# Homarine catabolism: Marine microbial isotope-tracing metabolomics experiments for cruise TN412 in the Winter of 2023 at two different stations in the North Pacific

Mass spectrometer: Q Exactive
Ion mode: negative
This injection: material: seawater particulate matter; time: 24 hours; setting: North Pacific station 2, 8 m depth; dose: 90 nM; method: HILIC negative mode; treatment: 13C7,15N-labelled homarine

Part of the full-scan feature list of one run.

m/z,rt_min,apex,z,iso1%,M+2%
61.017,20.04,2.7e5,-,-,-
211.912,20.04,6.8e4,-,-,-
212.235,20.04,4.2e4,-,-,-
212.240,20.04,3.8e4,-,-,-
298.904,20.05,3.5e4,-,-,-
272.924,20.07,6.7e4,-,-,-
192.077,20.07,3.7e4,-,-,-
137.940,20.09,1.7e5,-,-,-
108.055,20.09,6.9e4,-,-,-
169.051,20.09,5.5e4,-,-,-
162.078,20.09,5.2e4,-,-,-
61.036,20.09,5.1e4,-,-,-
196.062,20.09,4.3e4,-,-,-
102.055,20.09,3.7e4,-,-,-
262.413,20.09,3.4e4,-,-,-
115.075,20.10,2.3e5,-,-,-
61.027,20.10,7.3e4,-,-,-
117.020,20.10,7.1e4,-,-,-
128.034,20.10,5.0e4,-,-,-
184.937,20.12,7.0e4,-,-,-
222.930,20.12,5.3e4,-,-,-
93.018,20.12,3.7e4,-,-,-
78.918,20.13,5.0e4,-,-,-
212.132,20.13,4.6e4,-,-,-
119.024,20.15,1.3e5,-,-,-
177.041,20.15,4.8e4,-,-,-
146.046,20.15,4.6e4,-,-,-
153.030,20.15,4.5e4,-,-,-
124.014,20.15,4.0e4,-,-,-
135.038,20.15,3.4e4,-,-,-
220.944,20.16,5.1e4,-,-,-
226.928,20.16,3.4e4,-,-,-
208.950,20.18,4.7e4,-,-,-
199.170,20.21,4.1e4,-,-,-
194.905,20.21,4.0e4,-,-,-
225.089,20.23,6.5e4,-,-,-
116.034,20.23,5.2e4,-,-,-
199.062,20.23,5.1e4,-,-,-
182.056,20.23,4.2e4,-,-,-
168.077,20.23,3.9e4,-,-,-
118.004,20.23,3.5e4,-,-,-
99.055,20.26,3.5e4,-,-,-
119.024,20.27,1.5e5,-,-,-
84.044,20.27,4.6e4,-,-,-
164.065,20.27,4.2e4,-,-,-
219.088,20.27,4.0e4,-,-,-
199.073,20.27,3.7e4,-,-,-
61.115,20.29,1.7e5,-,-,-
180.077,20.29,4.1e4,-,-,-
167.057,20.29,3.5e4,-,-,-
243.100,20.30,4.5e4,-,-,-
61.036,20.32,9.0e4,-,-,-
257.948,20.32,3.4e4,-,-,-
190.062,20.32,3.4e4,-,-,-
213.074,20.33,1.3e5,-,-,-
158.071,20.33,6.1e4,-,-,-
168.041,20.33,5.4e4,-,-,-
220.944,20.33,4.0e4,-,-,-
207.953,20.37,5.2e4,-,-,-
173.977,20.37,3.9e4,-,-,-
192.077,20.41,4.0e4,-,-,-
215.068,20.41,3.5e4,-,-,-
116.927,20.43,3.3e5,-,-,-
149.962,20.43,5.7e4,-,-,-
78.918,20.43,4.3e4,-,-,-
148.112,20.44,3.5e4,-,-,-
61.027,20.46,7.4e4,-,-,-
66.017,20.46,4.5e4,-,-,-
88.003,20.46,4.5e4,-,-,-
156.041,20.46,4.2e4,-,-,-
238.949,20.47,4.5e4,-,-,-
212.132,20.49,3.6e4,-,-,-
144.019,20.49,3.4e4,-,-,-
140.965,20.50,1.4e5,-,-,-
171.138,20.50,3.7e4,-,-,-
91.021,20.52,1.8e5,-,-,-
114.019,20.54,1.1e5,-,-,-
215.009,20.54,5.3e4,-,-,-
89.013,20.55,1.8e5,-,-,-
196.062,20.55,5.5e4,-,-,-
207.088,20.55,4.9e4,-,-,-
123.030,20.55,4.7e4,-,-,-
174.041,20.55,4.3e4,-,-,-
116.024,20.57,2.1e5,-,-,-
232.084,20.57,5.0e4,-,-,-
167.057,20.57,4.1e4,-,-,-
241.084,20.57,3.4e4,-,-,-
220.084,20.58,5.4e4,-,-,-
92.013,20.58,5.1e4,-,-,-
131.043,20.58,4.5e4,-,-,-
148.062,20.58,4.2e4,-,-,-
219.088,20.58,4.0e4,-,-,-
83.032,20.58,3.8e4,-,-,-
125.071,20.58,3.4e4,-,-,-
143.035,20.61,7.8e4,-,-,-
217.073,20.61,3.9e4,-,-,-
112.998,20.63,3.6e4,-,-,-
101.060,20.64,1.3e5,-,-,-
104.024,20.64,1.0e5,-,-,-
118.004,20.64,5.2e4,-,-,-
153.030,20.64,4.2e4,-,-,-
61.027,20.66,7.4e4,-,-,-
211.912,20.66,5.6e4,-,-,-
157.011,20.66,4.4e4,-,-,-
124.039,20.66,4.4e4,-,-,-
146.046,20.66,3.8e4,-,-,-
61.002,20.68,1.6e5,-,-,-
174.974,20.68,4.3e4,-,-,-
211.073,20.68,4.2e4,-,-,-
212.236,20.69,5.5e4,-,-,-
66.017,20.69,4.3e4,-,-,-
190.062,20.71,5.1e4,-,-,-
188.094,20.71,3.9e4,-,-,-
160.070,20.71,3.5e4,-,-,-
142.962,20.71,3.4e4,-,-,-
94.003,20.72,1.0e5,-,-,-
132.019,20.72,6.6e4,-,-,-
218.068,20.72,5.4e4,-,-,-
217.073,20.72,5.3e4,-,-,-
135.038,20.72,5.0e4,-,-,-
136.014,20.72,4.2e4,-,-,-
112.984,20.72,3.7e4,-,-,-
129.055,20.72,3.7e4,-,-,-
99.019,20.74,2.4e5,-,-,-
133.984,20.74,1.8e5,-,-,-
117.020,20.74,1.1e5,-,-,-
79.029,20.74,9.7e4,-,-,-
144.019,20.74,5.6e4,-,-,-
119.035,20.74,5.5e4,-,-,-
111.936,20.74,4.2e4,-,-,-
132.039,20.75,3.4e4,-,-,-
61.009,20.77,4.5e4,-,-,-
214.933,20.77,4.4e4,-,-,-
249.970,20.78,4.2e4,-,-,-
112.050,20.78,3.5e4,-,-,-
96.056,20.80,1.4e5,-,-,-
184.062,20.80,8.8e4,-,-,-
93.045,20.80,8.6e4,-,-,-
205.073,20.80,8.4e4,-,-,-
162.078,20.80,7.7e4,-,-,-
123.030,20.80,6.2e4,-,-,-
122.071,20.80,5.6e4,-,-,-
71.013,20.80,5.4e4,-,-,-
230.105,20.80,5.4e4,-,-,-
178.073,20.80,5.2e4,-,-,-
163.050,20.80,4.2e4,-,-,-
119.043,20.80,3.8e4,-,-,-
181.072,20.80,3.7e4,-,-,-
263.911,20.83,5.1e4,-,-,-
116.034,20.83,5.0e4,-,-,-
149.046,20.85,2.5e5,-,-,-
165.077,20.85,1.2e5,-,-,-
112.039,20.85,8.6e4,-,-,-
176.057,20.85,7.2e4,-,-,-
129.030,20.85,5.8e4,-,-,-
123.038,20.85,5.1e4,-,-,-
156.041,20.85,5.0e4,-,-,-
207.088,20.85,4.1e4,-,-,-
137.071,20.85,3.7e4,-,-,-
241.923,20.86,3.7e4,-,-,-
61.027,20.89,6.5e4,-,-,-
218.068,20.89,5.3e4,-,-,-
215.094,20.89,3.7e4,-,-,-
128.034,20.91,4.1e4,-,-,-
155.035,20.92,5.0e4,-,-,-
108.044,20.92,4.3e4,-,-,-
160.062,20.94,9.3e4,-,-,-
97.003,20.94,7.3e4,-,-,-
142.040,20.94,7.3e4,-,-,-
176.046,20.94,6.9e4,-,-,-
168.041,20.94,4.7e4,-,-,-
96.019,20.94,4.2e4,-,-,-
121.040,20.96,3.1e5,-,-,-
138.066,20.96,2.1e5,-,-,-
76.003,20.96,1.3e5,-,-,-
73.016,20.96,1.0e5,-,-,-
151.062,20.96,8.6e4,-,-,-
107.037,20.96,8.1e4,-,-,-
204.089,20.96,7.4e4,-,-,-
176.082,20.96,6.4e4,-,-,-
85.003,20.96,5.6e4,-,-,-
121.059,20.96,5.5e4,-,-,-
148.062,20.96,5.1e4,-,-,-
232.084,20.96,4.9e4,-,-,-
93.028,20.96,4.6e4,-,-,-
153.030,20.96,4.1e4,-,-,-
211.073,20.96,3.9e4,-,-,-
61.017,20.97,2.6e5,-,-,-
243.100,20.97,4.1e4,-,-,-
92.026,20.97,3.8e4,-,-,-
112.003,20.99,3.6e4,-,-,-
234.099,20.99,3.5e4,-,-,-
93.033,21.00,1.8e5,-,-,-
147.056,21.00,4.8e4,-,-,-
141.066,21.00,4.7e4,-,-,-
125.071,21.00,4.2e4,-,-,-
137.071,21.00,3.5e4,-,-,-
96.008,21.02,1.6e5,-,-,-
138.030,21.02,1.2e5,-,-,-
127.050,21.02,1.1e5,-,-,-
